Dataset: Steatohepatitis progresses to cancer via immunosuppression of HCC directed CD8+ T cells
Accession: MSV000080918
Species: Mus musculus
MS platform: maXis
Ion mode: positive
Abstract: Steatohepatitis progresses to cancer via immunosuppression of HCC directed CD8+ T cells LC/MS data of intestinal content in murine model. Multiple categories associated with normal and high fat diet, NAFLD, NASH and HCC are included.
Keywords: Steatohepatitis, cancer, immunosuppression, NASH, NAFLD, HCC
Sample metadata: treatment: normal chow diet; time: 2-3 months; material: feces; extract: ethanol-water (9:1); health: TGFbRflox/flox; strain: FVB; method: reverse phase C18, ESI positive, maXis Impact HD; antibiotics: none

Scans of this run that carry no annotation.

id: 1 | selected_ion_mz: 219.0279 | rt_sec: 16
# Mass,Int.
147.0138,100
129.0034,63
177.0265,57
159.0139,27
161.0277,22
178.0286,15
165.0226,12
141.0035,10
143.0193,9
130.0025,8

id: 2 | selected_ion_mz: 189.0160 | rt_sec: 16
# Mass,Int.
189.0164,100
147.0159,5
100.0754,5
142.0358,4
129.0025,4
171.1495,4
146.0866,4
160.0411,4
84.0800,3
128.0690,3

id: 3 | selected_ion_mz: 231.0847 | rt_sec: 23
# Mass,Int.
231.0846,100
188.1017,12
113.0325,11
214.1018,9
86.0969,9
214.9684,9
132.1036,8
123.0229,8
195.0878,8
213.0816,8

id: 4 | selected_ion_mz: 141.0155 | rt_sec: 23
# Mass,Int.
141.0157,100
112.0373,81
116.9898,59
122.0232,51
123.0560,43
98.9743,40
113.9619,35
120.0152,35
101.0718,34
130.9674,34

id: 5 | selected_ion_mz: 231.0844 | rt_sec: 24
# Mass,Int.
231.0844,100
162.9685,8
114.0629,7
196.0660,7
152.0582,7
143.0348,7
220.0712,6
141.0300,5
144.9607,5
171.0779,5

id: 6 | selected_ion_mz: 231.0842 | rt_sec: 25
# Mass,Int.
231.0843,100
214.1121,8
212.0911,8
229.1461,8
207.0148,7
164.0673,6
117.0757,6
169.0564,6
197.0310,6
86.0611,5

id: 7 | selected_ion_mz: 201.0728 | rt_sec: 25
# Mass,Int.
201.0740,100
174.9917,24
128.9736,17
86.0958,15
180.0418,15
179.0228,15
155.1006,13
173.9813,12
140.0697,11
127.0129,11

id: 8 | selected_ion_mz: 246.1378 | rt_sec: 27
# Mass,Int.
246.1371,100
113.0334,39
200.1328,37
114.0524,36
189.1186,29
183.1105,25
227.1148,25
199.0797,25
156.1030,24
132.0992,24

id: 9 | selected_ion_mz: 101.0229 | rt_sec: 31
# Mass,Int.
101.0217,100
101.0557,24
100.0767,23
101.0028,15

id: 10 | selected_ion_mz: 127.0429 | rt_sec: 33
# Mass,Int.
84.9589,100
102.9706,15
109.0294,13
124.0335,13
110.0245,11
120.9842,7

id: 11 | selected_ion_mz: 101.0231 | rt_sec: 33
# Mass,Int.
101.0222,100
101.0567,15
100.0739,12

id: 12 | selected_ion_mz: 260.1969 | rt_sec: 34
# Mass,Int.
260.1939,100
84.0787,35
132.1013,18
143.0820,17
171.1138,16
100.0160,15
147.0883,15
253.9993,15
128.0397,15
244.1696,15

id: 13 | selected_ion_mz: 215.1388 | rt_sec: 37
# Mass,Int.
215.1369,100
116.0723,23
184.0559,9
179.0799,9
193.0172,8
123.0691,8
198.0947,8
169.0618,7
155.1267,7
191.9753,7

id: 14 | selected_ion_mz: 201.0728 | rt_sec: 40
# Mass,Int.
201.0755,100
118.9423,28
155.0875,19
195.9661,18
177.9556,17
99.0433,15
167.0477,15
141.0550,15
119.0832,14
149.0091,14

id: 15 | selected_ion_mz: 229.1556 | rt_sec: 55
# Mass,Int.
229.1557,100
193.0957,14
212.0943,10
114.0664,10
201.0866,9
200.0089,9
142.0505,8
177.9839,8
204.0097,8
164.0763,7

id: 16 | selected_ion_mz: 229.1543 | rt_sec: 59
# Mass,Int.
229.1543,100
113.0390,12
159.9659,10
162.0007,9
142.0853,9
175.0871,9
183.0555,9
136.0738,8
195.0487,8
220.1218,7

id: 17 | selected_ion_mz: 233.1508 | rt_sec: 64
# Mass,Int.
233.1487,100
132.0972,19
187.1493,19
222.0774,17
178.0814,16
231.1279,16
86.1002,14
118.0863,14
172.1013,14
136.0424,13

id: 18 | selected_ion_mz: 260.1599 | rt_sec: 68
# Mass,Int.
243.1322,100
242.1516,53
228.0927,12
143.1197,11
118.0902,9
84.0602,9
215.1378,8
114.0710,8
195.0210,8
242.1002,7

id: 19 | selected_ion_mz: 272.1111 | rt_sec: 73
# Mass,Int.
272.1121,100
213.0874,18
116.0732,16
262.0788,13
251.0074,12
127.0877,11
254.0598,11
97.0270,10
215.1391,10
203.9629,10

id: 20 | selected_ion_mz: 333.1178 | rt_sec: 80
# Mass,Int.
333.1203,100
185.0586,21
313.2784,18
173.1278,15
178.0542,13
240.1393,13
315.2018,12
199.0188,11
285.0565,11
86.0971,10

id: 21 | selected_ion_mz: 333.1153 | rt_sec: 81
# Mass,Int.
333.1136,100
201.1262,17
313.2711,15
331.1375,15
182.9646,14
176.1060,13
192.0675,12
129.1030,12
147.0756,11
167.0723,11

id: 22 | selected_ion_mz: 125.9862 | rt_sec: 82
# Mass,Int.
84.9582,100
102.9748,15
125.9838,9

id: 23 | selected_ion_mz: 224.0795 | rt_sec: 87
# Mass,Int.
178.0723,100
141.9603,37
159.9673,24
196.1042,23
188.1222,17
177.0650,17
179.9771,15
84.0756,13
178.0487,13
180.0936,12

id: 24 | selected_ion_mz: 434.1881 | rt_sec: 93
# Mass,Int.
434.1905,100
416.1796,10
201.0667,10
169.0982,10
417.1708,8
306.1294,6
432.1919,6
272.1429,5
392.1729,5
289.1679,4

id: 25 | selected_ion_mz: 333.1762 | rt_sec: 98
# Mass,Int.
202.0832,100
148.0625,81
157.1335,75
185.1298,75
187.1433,67
143.0813,58
86.0957,54
201.1236,51
97.0304,50
295.0984,49

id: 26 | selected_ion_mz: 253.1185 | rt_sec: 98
# Mass,Int.
253.1199,100
166.0905,26
120.0813,21
207.1182,16
148.1152,12
208.1094,11
84.0804,11
134.0954,10
86.0994,10
162.0569,8

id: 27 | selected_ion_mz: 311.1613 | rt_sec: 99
# Mass,Int.
311.1597,100
213.1196,23
120.0807,19
86.0948,17
309.1860,17
151.0355,17
84.0800,16
179.0682,15
195.0861,15
109.1005,15

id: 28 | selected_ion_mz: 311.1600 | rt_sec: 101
# Mass,Int.
311.1630,100
140.0711,21
294.1292,15
136.0774,13
126.0913,12
213.1272,10
309.1414,10
180.0843,10
116.0688,9
130.0886,9

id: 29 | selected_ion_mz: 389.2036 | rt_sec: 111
# Mass,Int.
371.1899,100
132.1012,69
86.0955,63
212.1031,53
389.2049,52
167.0818,40
372.1801,34
213.0888,31
387.2098,28
195.0783,27

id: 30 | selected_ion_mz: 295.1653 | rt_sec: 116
# Mass,Int.
295.1669,100
86.0962,89
191.1198,59
166.0869,57
120.0814,33
182.0805,31
223.1103,28
116.0691,23
277.1256,21
279.1313,20

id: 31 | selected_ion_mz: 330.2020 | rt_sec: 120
# Mass,Int.
330.1992,100
229.1565,44
86.0939,41
187.1439,38
328.1817,36
215.1399,25
155.1191,22
84.0823,20
132.1044,19
314.1180,19

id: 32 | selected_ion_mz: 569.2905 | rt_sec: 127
# Mass,Int.
323.1944,100
569.2919,94
551.2744,39
533.2689,33
164.1060,32
324.2019,27
245.1913,20
566.2607,20
371.2218,20
196.1348,19

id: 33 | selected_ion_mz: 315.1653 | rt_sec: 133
# Mass,Int.
315.1653,100
114.0648,79
236.0933,38
253.1194,34
278.1010,29
313.1456,18
208.0973,18
166.0626,15
250.1057,15
173.1255,14

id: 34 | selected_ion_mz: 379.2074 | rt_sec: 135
# Mass,Int.
86.0957,100
323.1963,87
120.0801,85
377.1812,85
379.2028,81
300.1584,72
233.1606,68
261.1586,68
200.1281,66
132.0963,66

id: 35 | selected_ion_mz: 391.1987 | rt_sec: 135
# Mass,Int.
216.0874,100
213.1600,84
227.1040,62
389.1794,57
209.0973,56
86.0972,51
116.0695,51
245.1156,49
326.1771,46
166.0863,43

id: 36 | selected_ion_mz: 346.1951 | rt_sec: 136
# Mass,Int.
344.1953,100
331.1292,58
187.1058,34
186.1246,31
229.1164,30
329.1210,29
201.1323,26
254.0814,25
114.0675,24
326.2108,21

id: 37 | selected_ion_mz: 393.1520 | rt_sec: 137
# Mass,Int.
393.1534,100
300.1128,78
240.0864,68
216.0869,40
86.0982,23
308.1734,22
217.0897,20
391.1452,20
258.0989,17
116.0718,17

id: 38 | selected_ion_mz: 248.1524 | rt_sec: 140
# Mass,Int.
248.1526,100
225.0909,54
229.2020,25
155.1171,17
226.0938,11
112.1111,5
227.1483,5
119.0492,5
240.1425,5
129.1373,3

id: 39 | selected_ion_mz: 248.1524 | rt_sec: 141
# Mass,Int.
248.1524,100
225.0913,56
229.2027,24
155.1173,15
226.0929,11
112.1109,7
227.1485,7
240.1402,4
119.0491,4
129.1372,4

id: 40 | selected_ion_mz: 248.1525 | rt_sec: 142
# Mass,Int.
248.1525,100
225.0908,41
229.2017,23
155.1183,9
227.1460,7
226.0952,7
230.2035,3
240.1392,3
119.0489,3
112.1113,2

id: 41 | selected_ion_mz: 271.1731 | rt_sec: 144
# Mass,Int.
191.0710,100
271.1727,26
189.1306,22
165.0919,22
107.0497,19
269.1772,17
150.0675,17
229.1982,13
192.0733,11
121.0635,9

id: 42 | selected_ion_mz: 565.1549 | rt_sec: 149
# Mass,Int.
565.1570,100
325.0669,40
547.1395,39
391.0815,38
295.0633,26
309.0780,26
470.1107,24
379.0802,24
349.0748,22
338.0790,19

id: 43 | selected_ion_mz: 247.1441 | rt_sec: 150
# Mass,Int.
247.1440,100
112.1108,15
155.1172,13
129.1403,12
210.1000,12
191.0841,12
228.1255,10
229.2112,10
211.0744,10
147.0445,10

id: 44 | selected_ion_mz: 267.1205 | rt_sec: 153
# Mass,Int.
267.1204,100
241.0339,16
195.0471,14
151.1127,11
249.0739,11
186.0383,11
231.1365,11
174.0432,10
265.1354,10
203.1452,9

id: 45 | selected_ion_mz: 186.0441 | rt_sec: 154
# Mass,Int.
121.0631,100
149.0618,67
186.0429,45
107.0494,29
132.9981,18
150.0606,12
126.0891,12
144.0237,10
181.9508,10
123.1141,9

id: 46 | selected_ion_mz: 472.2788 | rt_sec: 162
# Mass,Int.
472.2765,100
206.1167,30
470.2109,13
236.1295,13
229.1538,11
223.0792,10
255.1000,10
435.1701,10
470.2737,10
203.1066,10

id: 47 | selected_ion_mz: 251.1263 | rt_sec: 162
# Mass,Int.
251.1278,100
156.0797,18
108.0409,13
123.0347,13
234.1394,13
182.0834,13
228.0753,13
114.1039,12
205.0927,12
220.1479,12

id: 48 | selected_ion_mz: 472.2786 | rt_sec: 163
# Mass,Int.
472.2768,100
255.1028,34
470.1909,25
297.1104,19
236.1288,18
470.2256,17
206.1202,17
219.0643,16
324.2326,14
410.2095,13

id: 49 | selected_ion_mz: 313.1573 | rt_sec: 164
# Mass,Int.
120.0804,100
313.1594,29
166.0869,14
121.0817,14
311.1809,11
235.1109,6
287.0467,6
294.1806,6
235.1449,6
177.0559,5

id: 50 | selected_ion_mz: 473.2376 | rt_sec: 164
# Mass,Int.
473.2428,100
86.0969,22
206.1167,15
177.0567,12
360.1509,11
471.2168,10
145.0946,9
471.1664,9
178.0591,9
369.1934,8

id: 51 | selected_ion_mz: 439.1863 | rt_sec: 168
# Mass,Int.
439.1880,100
323.0863,29
256.0596,21
422.1577,19
201.0553,19
291.0684,13
437.2470,10
437.1781,10
204.1007,9
215.1356,9

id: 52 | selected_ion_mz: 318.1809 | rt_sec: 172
# Mass,Int.
159.0926,100
318.1830,74
301.1571,56
160.0959,44
302.1599,41
170.0576,29
116.0601,28
123.0434,26
132.0788,25
309.1790,22

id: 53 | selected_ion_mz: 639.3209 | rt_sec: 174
# Mass,Int.
639.3229,100
621.3134,95
263.1409,51
120.0832,27
555.2841,27
323.1584,25
313.1764,24
200.0901,22
331.1870,21
341.1712,21

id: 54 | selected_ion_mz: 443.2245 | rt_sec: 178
# Mass,Int.
443.2253,100
229.1515,19
86.0955,17
114.1035,16
441.2194,11
441.1657,10
215.1385,9
129.1010,7
185.1637,6
298.1341,6

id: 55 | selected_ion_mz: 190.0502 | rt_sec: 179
# Mass,Int.
190.0476,100
162.0560,75
144.0418,20
172.0406,12
163.0583,6
116.0485,5
145.0469,4
166.0143,4
105.0416,3
146.0516,3

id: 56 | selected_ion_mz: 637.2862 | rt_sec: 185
# Mass,Int.
637.2786,100
452.2207,84
311.1355,58
619.2756,43
263.1389,35
635.2700,32
478.1997,30
593.2811,27
594.3033,26
207.0644,23

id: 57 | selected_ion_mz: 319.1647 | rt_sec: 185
# Mass,Int.
319.1667,100
257.1638,57
246.1367,40
196.1019,35
301.1570,30
174.1048,30
255.1312,30
182.0837,28
274.1709,27
317.1439,26

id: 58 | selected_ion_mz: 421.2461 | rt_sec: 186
# Mass,Int.
323.2066,100
279.1367,75
185.1655,56
213.1588,39
252.1357,32
351.2042,32
86.0945,30
280.1426,20
215.1122,20
278.7673,19

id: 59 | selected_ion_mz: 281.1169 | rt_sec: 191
# Mass,Int.
281.1188,100
261.0486,37
86.0967,36
161.0582,35
279.1642,27
189.0919,23
267.1387,19
205.0955,18
258.1634,18
249.1078,18

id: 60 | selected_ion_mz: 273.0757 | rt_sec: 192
# Mass,Int.
273.0780,100
123.0438,42
237.1581,26
271.0585,25
263.0793,22
196.1094,19
109.1030,18
197.0931,17
229.1012,17
271.1559,17

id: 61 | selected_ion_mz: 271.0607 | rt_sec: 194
# Mass,Int.
255.0680,100
251.0844,77
232.0182,68
224.0871,66
201.1343,60
269.1352,60
142.1230,57
112.1142,53
241.1108,53
155.0357,51

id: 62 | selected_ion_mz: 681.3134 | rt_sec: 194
# Mass,Int.
496.2422,100
540.2328,81
541.2306,44
679.3639,43
635.2803,39
681.3104,37
327.1372,35
305.1448,34
185.1668,27
244.1384,26

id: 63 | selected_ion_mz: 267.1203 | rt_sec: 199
# Mass,Int.
267.1212,100
156.0828,35
110.0708,27
225.1157,26
245.1352,23
168.1085,22
265.1421,22
179.1103,21
147.1152,20
160.1152,20

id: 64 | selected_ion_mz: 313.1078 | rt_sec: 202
# Mass,Int.
295.0931,100
267.1008,53
296.1074,28
225.0937,27
268.1069,27
132.1026,23
219.1220,18
311.1825,17
311.2843,16
86.0975,15

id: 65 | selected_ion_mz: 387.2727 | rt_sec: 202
# Mass,Int.
205.1305,100
206.1365,19
178.1207,18
385.2149,5
385.1552,4
385.1880,4
196.1324,3
233.1394,3
223.1450,3
335.2215,3

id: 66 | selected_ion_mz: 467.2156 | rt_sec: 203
# Mass,Int.
467.2169,100
465.2810,23
156.0763,19
356.2172,18
86.0935,13
110.0728,12
129.0995,12
262.1268,12
419.2321,11
189.1024,11

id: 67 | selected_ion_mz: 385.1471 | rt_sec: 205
# Mass,Int.
385.1444,100
205.1311,46
383.2051,44
182.1295,15
383.1337,12
260.1379,10
178.1217,9
146.0593,8
366.2258,8
86.0973,8

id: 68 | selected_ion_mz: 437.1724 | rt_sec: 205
# Mass,Int.
437.1703,100
378.0955,54
420.1414,32
306.0559,13
346.0703,12
331.1155,12
349.0710,11
318.0501,10
417.1432,10
421.1356,9

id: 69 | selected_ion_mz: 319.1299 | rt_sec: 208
# Mass,Int.
319.1290,100
302.1006,90
257.1030,57
256.0977,56
136.0771,38
274.1131,32
227.0867,31
162.0576,29
313.1263,28
188.0709,26

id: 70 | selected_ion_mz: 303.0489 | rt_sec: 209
# Mass,Int.
303.0525,100
256.0953,21
110.0721,21
235.9658,19
284.1042,18
269.1645,18
263.1393,18
231.1189,15
248.8657,15
153.0147,15

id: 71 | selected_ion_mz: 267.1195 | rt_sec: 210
# Mass,Int.
267.1169,100
229.0552,13
152.1115,12
248.2121,11
151.1142,9
164.0769,9
193.0133,8
81.0679,8
171.9957,8
198.0950,7

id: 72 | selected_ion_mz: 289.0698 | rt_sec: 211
# Mass,Int.
289.0710,100
203.0301,11
81.0687,10
123.0418,9
153.0201,9
180.0357,8
243.0701,8
179.1461,7
264.1449,7
273.1842,7

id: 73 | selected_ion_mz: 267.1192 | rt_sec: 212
# Mass,Int.
267.1198,100
159.0824,6
103.0421,6
244.1058,6
252.1213,5
252.0861,5
203.0875,5
222.1117,5
260.1584,5
180.1054,4

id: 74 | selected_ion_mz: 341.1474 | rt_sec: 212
# Mass,Int.
341.1490,100
217.0717,33
135.1183,20
137.0923,18
294.1790,18
210.1420,17
254.1344,16
339.2270,15
339.0257,13
120.0793,13

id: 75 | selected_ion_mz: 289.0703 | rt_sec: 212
# Mass,Int.
289.0717,100
153.0188,36
180.0381,22
151.0322,20
84.0806,19
287.1491,19
243.1476,17
260.0467,15
82.0373,14
214.9554,14

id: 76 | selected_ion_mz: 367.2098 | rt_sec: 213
# Mass,Int.
367.2057,100
365.1749,36
365.2548,24
167.0756,23
237.1165,22
136.0759,20
232.1629,20
84.0788,19
185.0811,19
124.0730,18

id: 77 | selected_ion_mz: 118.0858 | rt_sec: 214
# Mass,Int.
118.0866,100
113.9636,6

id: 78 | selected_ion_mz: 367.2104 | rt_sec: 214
# Mass,Int.
367.2060,100
365.1895,30
365.1506,27
259.1656,19
273.1376,17
347.1478,14
347.1717,12
341.2251,12
331.1890,11
181.1003,11

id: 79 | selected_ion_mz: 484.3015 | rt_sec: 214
# Mass,Int.
484.2993,100
482.2802,16
466.2885,16
261.1625,7
481.3072,7
120.0787,6
207.0642,6
156.0735,6
131.0687,6
463.1825,6

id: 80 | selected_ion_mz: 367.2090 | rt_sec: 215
# Mass,Int.
367.2090,100
365.1986,33
365.1251,13
189.1001,12
339.2172,11
321.2097,10
259.1341,10
365.1618,10
110.0667,9
86.0928,9

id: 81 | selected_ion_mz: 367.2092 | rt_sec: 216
# Mass,Int.
367.2088,100
365.1916,16
349.1992,9
110.0685,8
114.0636,8
179.0609,8
239.0996,7
365.1154,7
365.2513,7
171.0838,6

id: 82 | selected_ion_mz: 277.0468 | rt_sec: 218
# Mass,Int.
277.0484,100
196.0551,11
241.0859,11
109.0988,11
125.0980,10
251.1633,10
275.2033,10
123.0438,10
176.0970,10
266.1323,9

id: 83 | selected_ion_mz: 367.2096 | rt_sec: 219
# Mass,Int.
367.2068,100
365.1895,23
83.0849,14
351.0907,14
227.1049,13
154.0840,12
365.1490,12
349.2032,11
354.9926,11
329.1728,10

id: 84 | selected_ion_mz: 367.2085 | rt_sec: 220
# Mass,Int.
367.2081,100
365.1983,23
347.1868,16
257.1960,11
329.1823,10
86.0965,10
147.1172,10
182.1221,10
181.0562,9
365.1104,8

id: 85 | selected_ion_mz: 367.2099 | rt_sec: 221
# Mass,Int.
367.2090,100
365.1882,22
351.0833,13
365.1273,12
361.3139,11
301.1796,10
319.1692,10
291.1995,9
302.1869,9
150.0936,8

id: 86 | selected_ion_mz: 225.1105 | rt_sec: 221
# Mass,Int.
225.1118,100
213.0722,16
116.0336,12
166.9888,12
182.9831,12
144.0730,12
177.0890,10
194.0410,10
129.0474,9
139.0022,9

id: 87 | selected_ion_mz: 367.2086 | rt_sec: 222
# Mass,Int.
367.2104,100
182.1168,23
365.1922,20
135.0400,15
132.0996,12
347.1914,11
151.0783,11
349.2031,11
116.0726,9
162.1296,9

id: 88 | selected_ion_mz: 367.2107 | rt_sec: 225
# Mass,Int.
367.2080,100
365.1727,23
231.1415,19
347.1938,15
215.1401,14
237.0627,11
164.0716,11
132.0937,10
184.1293,10
227.1841,9

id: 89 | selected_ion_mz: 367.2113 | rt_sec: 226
# Mass,Int.
367.2061,100
365.1896,20
365.1606,12
233.1225,10
348.7165,9
351.2174,9
86.1002,9
170.9926,9
330.1709,8
358.8369,8

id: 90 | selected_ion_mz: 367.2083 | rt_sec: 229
# Mass,Int.
367.2088,100
347.1753,8
301.1945,8
320.2097,8
365.1379,7
350.2086,7
293.1227,7
293.1949,7
151.0785,6
184.1335,6

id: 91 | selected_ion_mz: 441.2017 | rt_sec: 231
# Mass,Int.
177.0540,100
441.2060,65
265.1555,39
145.0279,15
291.1362,10
178.0579,9
215.1415,5
117.0351,4
149.0596,4
439.2694,3

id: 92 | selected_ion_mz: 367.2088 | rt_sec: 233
# Mass,Int.
367.2099,100
365.1919,43
365.2452,36
159.1248,20
155.0801,20
276.1933,20
303.1989,18
171.1226,18
321.2216,18
347.2067,17

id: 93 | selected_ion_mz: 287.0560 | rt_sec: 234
# Mass,Int.
287.0537,100
285.0777,45
270.0545,11
153.0208,11
242.0553,8
169.0683,5
280.1182,5
175.0226,5
246.0785,5
151.1106,4

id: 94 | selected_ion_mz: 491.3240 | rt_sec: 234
# Mass,Int.
491.3193,100
279.1713,40
185.1645,32
261.1621,27
360.2234,26
215.1417,23
280.1723,22
120.0819,20
488.9311,19
335.2323,19

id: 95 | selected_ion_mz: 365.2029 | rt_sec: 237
# Mass,Int.
238.1073,100
319.1625,29
148.0749,18
150.0562,18
239.1098,16
263.0894,15
166.0924,14
349.1884,14
363.1252,14
164.0711,13

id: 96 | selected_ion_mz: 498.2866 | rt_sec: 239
# Mass,Int.
184.0748,100
496.3060,62
480.2846,32
126.0214,30
462.2679,17
498.2815,17
478.3024,14
355.2631,11
173.1316,11
229.1586,10

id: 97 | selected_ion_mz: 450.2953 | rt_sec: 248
# Mass,Int.
450.2949,100
287.0873,15
448.2906,14
404.2915,13
211.1424,10
448.3346,9
339.6778,8
370.8649,8
406.3069,8
156.0777,8

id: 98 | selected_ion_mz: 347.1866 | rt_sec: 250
# Mass,Int.
201.0917,100
329.1741,90
161.0628,55
219.1015,45
283.1678,45
330.1781,38
161.0987,35
227.1017,33
159.0790,28
145.1008,22

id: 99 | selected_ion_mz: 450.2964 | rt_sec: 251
# Mass,Int.
450.2946,100
140.0672,11
110.0656,8
448.2959,7
227.1832,7
445.1689,7
433.2787,6
133.0888,6
329.1791,6
441.7688,6

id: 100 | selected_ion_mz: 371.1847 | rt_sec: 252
# Mass,Int.
369.1706,100
369.2301,81
369.1976,73
119.0880,66
147.1228,64
197.1636,64
211.1451,63
354.1729,63
355.2530,61
351.6759,60
